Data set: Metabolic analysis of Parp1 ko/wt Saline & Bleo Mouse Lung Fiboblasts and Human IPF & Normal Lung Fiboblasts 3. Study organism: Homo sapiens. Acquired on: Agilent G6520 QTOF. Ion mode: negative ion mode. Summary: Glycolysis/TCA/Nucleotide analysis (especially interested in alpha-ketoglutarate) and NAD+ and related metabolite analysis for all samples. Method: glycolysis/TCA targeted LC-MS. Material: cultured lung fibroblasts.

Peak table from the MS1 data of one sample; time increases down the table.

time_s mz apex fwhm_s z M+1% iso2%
330 267.224 8.5e2 12 - - -
330 299.000 7.9e2 37 - - -
331 644.266 1.9e3 31 - - -
331 477.221 1.3e3 49 - - -
332 341.108 2.3e3 137 - - -
332 295.072 1.6e3 29 - - -
332 830.320 1.5e3 61 - - -
332 201.027 1.4e3 11 - - -
332 711.283 1.3e3 26 - - -
332 275.161 1.3e3 29 - - -
332 292.223 9.0e2 15 - - -
333 256.095 1.3e3 43 - - -
333 302.104 1.1e3 6 - - -
333 225.072 9.7e2 23 - - -
333 969.379 8.7e2 49 - - -
334 310.134 2.1e3 8 - - -
334 169.122 1.8e3 37 - - -
334 359.130 1.1e3 10 - - -
334 734.321 8.6e2 50 - - -
336 335.221 1.6e3 44 - - -
336 334.211 1.0e3 34 - - -
337 808.274 2.3e3 85 1 35 -
337 374.176 1.9e3 41 - - -
337 253.140 1.2e3 13 - - -
337 174.991 1.0e3 12 - - -
338 550.178 1.1e3 59 - - -
338 241.079 1.1e3 20 - - -
339 318.105 3.8e3 5 - - -
339 168.042 2.9e3 98 - - -
339 244.132 1.1e3 15 - - -
339 167.107 9.3e2 47 - - -
339 223.138 8.9e2 11 - - -
340 228.205 1.2e3 17 - - -
340 241.082 1.1e3 34 - - -
340 436.157 1.0e3 46 - - -
340 198.081 9.6e2 10 - - -
341 115.064 1.9e3 21 - - -
341 277.211 1.6e3 6 - - -
341 295.071 1.4e3 13 - - -
341 253.136 1.2e3 11 - - -
341 158.126 1.1e3 28 - - -
341 174.989 9.0e2 28 - - -
341 488.185 8.9e2 9 - - -
341 321.046 8.6e2 7 - - -
342 422.176 2.7e3 39 1 29 -
342 450.206 2.5e3 55 1 30 -
342 89.026 1.1e3 28 - - -
342 484.281 8.5e2 30 - - -
343 551.171 2.3e3 93 - - -
343 277.177 2.2e3 6 - - -
343 190.049 1.2e3 35 - - -
343 711.282 9.3e2 30 - - -
343 1008.001 8.6e2 26 - - -
343 320.229 8.6e2 19 - - -
344 978.975 3.3e3 38 - - -
344 115.068 2.2e3 21 - - -
344 357.219 1.3e3 25 - - -
344 349.202 1.1e3 35 - - -
344 678.269 1.0e3 42 - - -
344 367.208 8.8e2 8 - - -
344 313.231 7.8e2 15 - - -
345 293.074 3.9e3 117 - - -
345 325.177 2.4e3 29 - - -
345 486.182 2.1e3 55 - - -
345 506.187 1.6e3 35 - - -
345 198.078 1.3e3 31 - - -
345 428.107 1.2e3 77 - - -
345 556.277 8.4e2 20 - - -
345 369.185 8.4e2 29 - - -
346 541.154 8.6e2 15 - - -
347 796.263 2.0e3 11 - - -
347 303.145 9.5e2 30 - - -
348 257.236 1.5e3 28 - - -
348 736.269 1.2e3 36 - - -
348 305.020 9.9e2 13 - - -
348 862.554 9.0e2 32 - - -
349 247.039 1.6e3 23 - - -
349 125.018 1.1e3 17 - - -
350 359.135 1.0e3 12 - - -
351 151.051 8.8e2 9 - - -
351 221.013 8.6e2 8 - - -
351 531.279 8.4e2 12 - - -
352 383.142 2.5e3 20 1 33 -
352 678.260 9.4e2 11 - - -
352 89.023 9.2e2 6 - - -
353 1053.379 8.2e2 41 - - -
354 187.131 2.0e3 42 - - -
355 717.286 1.7e3 28 1 38 -
355 443.187 1.1e3 31 - - -
355 380.083 1.1e3 15 - - -
356 342.156 1.2e3 15 - - -
356 443.192 1.2e3 8 - - -
356 305.022 1.0e3 5 - - -
356 183.005 7.9e2 36 - - -
357 406.149 1.5e3 50 - - -
357 576.167 1.4e3 64 - - -
357 221.117 1.2e3 40 - - -
357 834.264 1.0e3 61 - - -
358 574.222 1.3e3 71 - - -
358 228.204 8.7e2 24 - - -
